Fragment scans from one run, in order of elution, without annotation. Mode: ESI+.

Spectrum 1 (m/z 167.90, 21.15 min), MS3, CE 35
98.020 ... 84
109.942 ... 999
125.899 ... 690
127.033 ... 117
138.062 ... 172
149.935 ... 541

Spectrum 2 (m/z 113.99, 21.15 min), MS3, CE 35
95.820 ... 999

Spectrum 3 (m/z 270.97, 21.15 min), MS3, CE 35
126.936 ... 224
141.195 ... 84
143.337 ... 74
164.899 ... 95
170.080 ... 193
192.793 ... 86
197.238 ... 179
207.283 ... 60
211.169 ... 82
223.177 ... 95
225.084 ... 269
227.168 ... 60
229.030 ... 174
235.061 ... 169
240.790 ... 72
243.075 ... 388
253.123 ... 999
254.348 ... 147

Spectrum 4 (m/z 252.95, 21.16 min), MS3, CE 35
80.657 ... 45
109.307 ... 261
135.105 ... 65
137.009 ... 80
139.049 ... 120
162.784 ... 75
164.913 ... 242
189.108 ... 50
193.013 ... 90
206.958 ... 50
211.258 ... 60
222.894 ... 511
225.160 ... 303
235.066 ... 999

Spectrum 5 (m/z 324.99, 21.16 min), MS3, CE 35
126.590 ... 65
210.938 ... 137
240.974 ... 45
246.944 ... 67
253.151 ... 44
258.419 ... 52
259.048 ... 70
264.252 ... 169
271.020 ... 323
283.462 ... 44
286.593 ... 84
287.410 ... 49
288.279 ... 310
288.882 ... 999
307.194 ... 55

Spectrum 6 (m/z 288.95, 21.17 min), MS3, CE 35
126.894 ... 378
271.216 ... 999

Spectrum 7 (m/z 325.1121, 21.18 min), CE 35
144.916 ... 64
162.927 ... 122
252.933 ... 83
258.882 ... 160
271.049 ... 241
288.227 ... 116
288.875 ... 999
307.043 ... 142

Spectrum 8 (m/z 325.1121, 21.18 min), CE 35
163.853 ... 58
253.719 ... 71
259.088 ... 64
259.914 ... 126
269.263 ... 87
271.986 ... 247
289.206 ... 182
289.894 ... 999
308.087 ... 195

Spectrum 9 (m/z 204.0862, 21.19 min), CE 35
95.922 ... 144
113.878 ... 549
125.921 ... 264
138.019 ... 260
143.911 ... 119
150.002 ... 94
155.963 ... 185
167.947 ... 999
185.998 ... 468

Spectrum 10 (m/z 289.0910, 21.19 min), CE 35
126.851 ... 367
145.116 ... 79
162.820 ... 111
169.107 ... 51
180.987 ... 51
199.004 ... 64
200.103 ... 55
211.020 ... 84
223.061 ... 100
224.965 ... 60
235.006 ... 59
241.146 ... 87
242.970 ... 112
253.119 ... 354
259.063 ... 50
261.154 ... 59
271.075 ... 999
279.968 ... 137

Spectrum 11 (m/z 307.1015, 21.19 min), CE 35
126.932 ... 114
144.889 ... 220
162.923 ... 199
198.796 ... 67
211.094 ... 103
216.975 ... 94
219.025 ... 75
229.089 ... 188
235.173 ... 90
240.946 ... 125
242.974 ... 206
246.966 ... 87
252.926 ... 111
260.782 ... 224
271.098 ... 520
277.213 ... 70
279.110 ... 221
289.082 ... 999

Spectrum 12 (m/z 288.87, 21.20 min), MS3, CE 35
109.004 ... 84
126.935 ... 180
152.814 ... 94
155.013 ... 74
163.230 ... 81
173.103 ... 128
192.961 ... 96
199.000 ... 80
211.290 ... 151
212.959 ... 122
222.872 ... 121
225.150 ... 78
229.151 ... 120
235.244 ... 228
241.061 ... 80
252.945 ... 999
259.168 ... 87
270.958 ... 988

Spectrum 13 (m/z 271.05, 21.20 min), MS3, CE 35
94.802 ... 71
97.077 ... 43
98.804 ... 75
120.414 ... 54
127.046 ... 170
134.860 ... 180
141.091 ... 41
144.901 ... 54
192.959 ... 86
194.823 ... 211
204.793 ... 41
206.988 ... 110
223.063 ... 90
225.222 ... 89
235.059 ... 453
241.130 ... 453
243.253 ... 45
253.062 ... 999

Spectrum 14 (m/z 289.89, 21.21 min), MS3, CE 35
116.755 ... 137
127.022 ... 240
148.130 ... 89
194.111 ... 295
208.149 ... 662
224.079 ... 493
244.546 ... 886
253.979 ... 797
261.468 ... 164
272.119 ... 999

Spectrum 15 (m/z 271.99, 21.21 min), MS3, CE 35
84.902 ... 67
126.985 ... 131
127.984 ... 60
140.601 ... 49
146.292 ... 141
148.286 ... 216
165.794 ... 54
199.933 ... 137
224.182 ... 110
236.054 ... 116
242.087 ... 442
254.012 ... 999

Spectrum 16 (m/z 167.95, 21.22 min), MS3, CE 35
107.963 ... 40
109.924 ... 999
125.333 ... 125
126.075 ... 606
127.043 ... 204
137.821 ... 208
150.029 ... 621

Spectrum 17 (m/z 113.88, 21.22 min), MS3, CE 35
95.956 ... 999

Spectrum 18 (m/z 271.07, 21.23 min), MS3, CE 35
126.941 ... 229
141.219 ... 85
153.000 ... 99
165.221 ... 123
175.028 ... 81
181.185 ... 259
189.068 ... 102
193.160 ... 337
199.030 ... 141
207.141 ... 168
211.062 ... 115
217.049 ... 80
223.206 ... 170
225.069 ... 408
227.066 ... 84
229.136 ... 69
243.032 ... 176
253.187 ... 999

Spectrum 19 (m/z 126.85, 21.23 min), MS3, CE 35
55.005 ... 634
70.793 ... 357
99.047 ... 455
108.908 ... 999

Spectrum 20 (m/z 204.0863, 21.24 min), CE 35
95.941 ... 123
113.931 ... 572
125.937 ... 236
138.025 ... 256
143.974 ... 115
144.948 ... 43
149.998 ... 67
155.987 ... 182
167.930 ... 999
186.023 ... 433

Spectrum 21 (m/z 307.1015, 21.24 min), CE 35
126.977 ... 67
144.998 ... 187
198.936 ... 85
205.229 ... 46
217.057 ... 79
225.018 ... 40
228.968 ... 82
241.073 ... 120
243.069 ... 100
253.105 ... 70
258.878 ... 79
260.959 ... 158
270.993 ... 372
279.045 ... 106
288.964 ... 999

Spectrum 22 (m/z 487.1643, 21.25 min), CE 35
246.783 ... 48
253.171 ... 82
289.005 ... 147
307.372 ... 96
325.025 ... 999
397.069 ... 43
451.181 ... 45
468.317 ... 204
469.222 ... 191

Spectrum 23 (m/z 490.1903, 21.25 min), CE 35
310.108 ... 151
472.213 ... 999

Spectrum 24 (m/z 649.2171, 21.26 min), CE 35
292.214 ... 74
324.991 ... 820
353.417 ... 171
359.135 ... 70
434.328 ... 96
469.104 ... 291
484.045 ... 109
487.139 ... 62
506.845 ... 105
522.422 ... 126
543.362 ... 70
551.560 ... 280
565.224 ... 306
613.606 ... 118
617.511 ... 268
619.333 ... 149
631.099 ... 999
641.447 ... 83

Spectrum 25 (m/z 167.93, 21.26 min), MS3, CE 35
109.996 ... 999
121.999 ... 95
126.062 ... 621
126.974 ... 153
137.992 ... 245
150.047 ... 579

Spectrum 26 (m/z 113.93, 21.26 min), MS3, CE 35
95.900 ... 999

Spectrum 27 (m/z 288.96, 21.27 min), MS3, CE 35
110.895 ... 75
117.075 ... 61
127.019 ... 150
145.181 ... 114
165.002 ... 100
175.173 ... 72
181.115 ... 80
210.920 ... 103
223.176 ... 166
229.186 ... 116
234.980 ... 79
241.083 ... 246
243.006 ... 140
244.132 ... 42
244.897 ... 52
252.978 ... 414
261.090 ... 272
271.036 ... 999

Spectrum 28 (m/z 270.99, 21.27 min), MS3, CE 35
85.109 ... 136
97.116 ... 484
99.088 ... 178
109.116 ... 305
135.113 ... 135
144.826 ... 475
161.266 ... 102
181.104 ... 511
182.729 ... 76
189.051 ... 144
197.263 ... 164
204.852 ... 279
207.267 ... 363
209.256 ... 163
215.482 ... 93
225.305 ... 574
243.168 ... 999
253.064 ... 631

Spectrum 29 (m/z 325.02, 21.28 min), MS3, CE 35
162.854 ... 268
193.246 ... 90
241.111 ... 248
243.099 ... 139
252.846 ... 357
270.723 ... 697
288.735 ... 999
297.250 ... 436

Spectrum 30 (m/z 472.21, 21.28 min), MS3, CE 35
292.232 ... 187
310.153 ... 999
454.116 ... 99

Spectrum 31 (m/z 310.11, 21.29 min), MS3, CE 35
166.112 ... 155
177.949 ... 52
264.158 ... 216
282.068 ... 161
292.150 ... 999

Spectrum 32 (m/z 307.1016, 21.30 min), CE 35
126.864 ... 86
145.013 ... 193
162.997 ... 84
199.055 ... 76
223.121 ... 47
229.104 ... 162
240.977 ... 163
243.195 ... 55
253.034 ... 73
258.959 ... 78
260.995 ... 148
270.998 ... 351
279.056 ... 55
289.030 ... 999

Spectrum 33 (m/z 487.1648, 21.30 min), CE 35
209.190 ... 82
271.035 ... 59
272.114 ... 59
276.181 ... 49
280.216 ... 76
288.731 ... 271
307.040 ... 124
325.177 ... 999
355.209 ... 45
367.742 ... 56
376.133 ... 48
396.392 ... 97
397.274 ... 93
405.332 ... 62
451.128 ... 116
468.332 ... 454
469.256 ... 504

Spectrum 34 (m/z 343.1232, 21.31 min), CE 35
169.127 ... 59
199.108 ... 86
217.102 ... 138
229.056 ... 70
253.115 ... 179
259.061 ... 214
271.032 ... 393
288.989 ... 555
289.962 ... 133
307.002 ... 341
308.080 ... 42
325.093 ... 999
326.004 ... 470

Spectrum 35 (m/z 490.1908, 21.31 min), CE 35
310.146 ... 120
472.175 ... 999

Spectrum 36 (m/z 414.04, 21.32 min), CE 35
294.106 ... 122
324.115 ... 999
368.220 ... 40
377.952 ... 63
395.243 ... 70
396.003 ... 230

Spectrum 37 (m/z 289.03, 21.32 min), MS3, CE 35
97.013 ... 137
119.086 ... 108
126.828 ... 120
132.889 ... 121
144.906 ... 444
156.667 ... 117
162.880 ... 150
191.017 ... 111
193.080 ... 94
197.040 ... 174
201.365 ... 104
210.997 ... 300
228.890 ... 193
246.975 ... 117
252.952 ... 114
259.281 ... 154
261.139 ... 321
271.111 ... 999

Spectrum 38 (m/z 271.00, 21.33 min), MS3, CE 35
80.762 ... 94
108.796 ... 96
127.060 ... 71
139.075 ... 41
141.116 ... 62
165.088 ... 40
173.128 ... 132
177.025 ... 47
180.985 ... 266
189.056 ... 57
206.105 ... 71
209.015 ... 40
211.147 ... 230
213.002 ... 152
225.121 ... 195
235.074 ... 47
243.007 ... 94
252.991 ... 999

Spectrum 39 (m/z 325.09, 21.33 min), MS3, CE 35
145.024 ... 183
163.099 ... 236
194.241 ... 113
207.039 ... 124
208.198 ... 139
222.983 ... 154
234.974 ... 199
253.098 ... 136
265.371 ... 278
266.378 ... 180
270.145 ... 118
271.214 ... 631
277.204 ... 224
288.909 ... 999
289.526 ... 99
297.074 ... 274
307.194 ... 989
308.174 ... 122

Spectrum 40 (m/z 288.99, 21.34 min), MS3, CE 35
181.153 ... 999
261.153 ... 359

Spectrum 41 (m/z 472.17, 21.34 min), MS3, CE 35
244.009 ... 47
292.238 ... 240
310.162 ... 999
454.160 ... 130

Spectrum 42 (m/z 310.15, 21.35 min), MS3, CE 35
120.070 ... 40
165.984 ... 162
178.064 ... 60
264.101 ... 295
282.170 ... 322
292.137 ... 999

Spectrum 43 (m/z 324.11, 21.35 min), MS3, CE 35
185.906 ... 173
198.034 ... 43
228.055 ... 78
233.917 ... 999
240.055 ... 161
247.127 ... 44
252.076 ... 49
257.743 ... 99
264.089 ... 54
269.791 ... 445
288.024 ... 973
306.032 ... 449

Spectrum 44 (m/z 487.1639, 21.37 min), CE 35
162.982 ... 68
270.899 ... 81
289.020 ... 201
306.124 ... 67
307.271 ... 76
324.920 ... 999
378.962 ... 54
396.943 ... 87
445.290 ... 50
450.689 ... 84
459.761 ... 53
466.081 ... 67
468.269 ... 346
469.226 ... 253
478.249 ... 40

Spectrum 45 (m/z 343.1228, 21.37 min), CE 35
127.085 ... 59
141.132 ... 48
162.967 ... 69
164.079 ... 86
180.190 ... 103
181.101 ... 84
199.170 ... 84
223.191 ... 41
252.862 ... 173
259.104 ... 328
271.172 ... 330
289.143 ... 492
307.144 ... 298
315.176 ... 41
324.178 ... 373
325.123 ... 999
326.014 ... 234
333.974 ... 59

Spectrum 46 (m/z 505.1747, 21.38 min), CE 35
276.341 ... 90
280.783 ... 107
289.214 ... 78
307.031 ... 115
324.978 ... 143
342.312 ... 275
343.261 ... 97
379.073 ... 108
414.418 ... 105
415.187 ... 148
421.844 ... 108
468.535 ... 172
469.457 ... 187
479.237 ... 236
486.246 ... 999
487.314 ... 668
493.972 ... 283
496.128 ... 87

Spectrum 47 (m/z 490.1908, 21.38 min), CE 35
310.186 ... 99
472.220 ... 999

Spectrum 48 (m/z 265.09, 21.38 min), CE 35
156.854 ... 219
237.050 ... 157
246.018 ... 204
247.027 ... 999

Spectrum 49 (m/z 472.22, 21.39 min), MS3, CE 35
292.270 ... 209
310.153 ... 999
454.190 ... 116

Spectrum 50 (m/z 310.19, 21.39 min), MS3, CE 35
132.183 ... 42
166.227 ... 145
264.102 ... 97
282.095 ... 196
292.101 ... 999

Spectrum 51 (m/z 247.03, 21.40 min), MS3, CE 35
133.046 ... 195
149.215 ... 126
157.175 ... 127
168.764 ... 300
170.997 ... 234
185.166 ... 534
186.761 ... 265
206.289 ... 207
217.177 ... 375
218.659 ... 623
229.179 ... 999

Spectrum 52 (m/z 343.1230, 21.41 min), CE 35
162.795 ... 55
169.039 ... 40
198.959 ... 102
216.998 ... 60
229.085 ... 46
240.905 ... 63
247.002 ... 45
253.181 ... 91
258.911 ... 208
270.959 ... 158
277.007 ... 57
288.939 ... 451
289.938 ... 143
307.221 ... 261
324.372 ... 371
325.071 ... 999
326.034 ... 281

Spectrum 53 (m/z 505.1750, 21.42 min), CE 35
325.190 ... 215
325.952 ... 60
343.312 ... 114
361.105 ... 53
362.228 ... 183
424.664 ... 66
438.470 ... 50
451.349 ... 90
457.558 ... 80
469.085 ... 284
486.291 ... 132
487.223 ... 999
488.174 ... 202

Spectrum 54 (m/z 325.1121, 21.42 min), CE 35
164.947 ... 79
251.125 ... 48
253.115 ... 51
260.870 ... 210
270.958 ... 67
273.002 ... 259
288.890 ... 175
290.045 ... 113
291.023 ... 999
309.055 ... 274

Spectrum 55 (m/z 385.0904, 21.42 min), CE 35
259.068 ... 131
265.010 ... 104
277.057 ... 420
295.008 ... 875
300.949 ... 59
306.964 ... 92
318.938 ... 46
324.952 ... 761
326.266 ... 43
330.938 ... 60
349.048 ... 496
367.116 ... 999

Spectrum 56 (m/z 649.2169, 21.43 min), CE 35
306.770 ... 437
324.802 ... 933
367.380 ... 444
401.825 ... 378
449.955 ... 155
478.238 ... 702
486.725 ... 420
487.439 ... 167
504.885 ... 311
559.092 ... 344
588.734 ... 133
595.096 ... 133
631.019 ... 999

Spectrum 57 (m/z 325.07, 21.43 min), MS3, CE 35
127.211 ... 117
225.554 ... 136
241.121 ... 99
253.055 ... 74
265.118 ... 370
270.412 ... 68
271.265 ... 315
276.862 ... 733
281.081 ... 344
282.042 ... 539
289.099 ... 235
307.165 ... 999

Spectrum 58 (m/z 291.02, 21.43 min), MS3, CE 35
126.913 ... 274
213.272 ... 217
223.436 ... 367
227.292 ... 300
243.273 ... 999
245.421 ... 167
272.949 ... 767

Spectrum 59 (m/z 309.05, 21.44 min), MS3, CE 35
111.035 ... 120
165.353 ... 999
217.135 ... 809
221.123 ... 192
237.203 ... 350
248.959 ... 156
250.311 ... 186
261.131 ... 541
263.117 ... 156
265.160 ... 108
281.079 ... 695
291.278 ... 639
292.082 ... 604

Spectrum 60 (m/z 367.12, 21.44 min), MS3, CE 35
246.823 ... 60
259.168 ... 59
264.986 ... 49
277.110 ... 93
307.186 ... 113
331.110 ... 121
337.042 ... 84
348.976 ... 999

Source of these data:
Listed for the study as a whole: food metagenome, blank sample
Mass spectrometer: LTQ-FT (Thermo Fisher Scientific)
Sample: food: Honey; organism: food metagenome
Dataset: Untargeted metabolome analysis of foods using LC-MS (1)
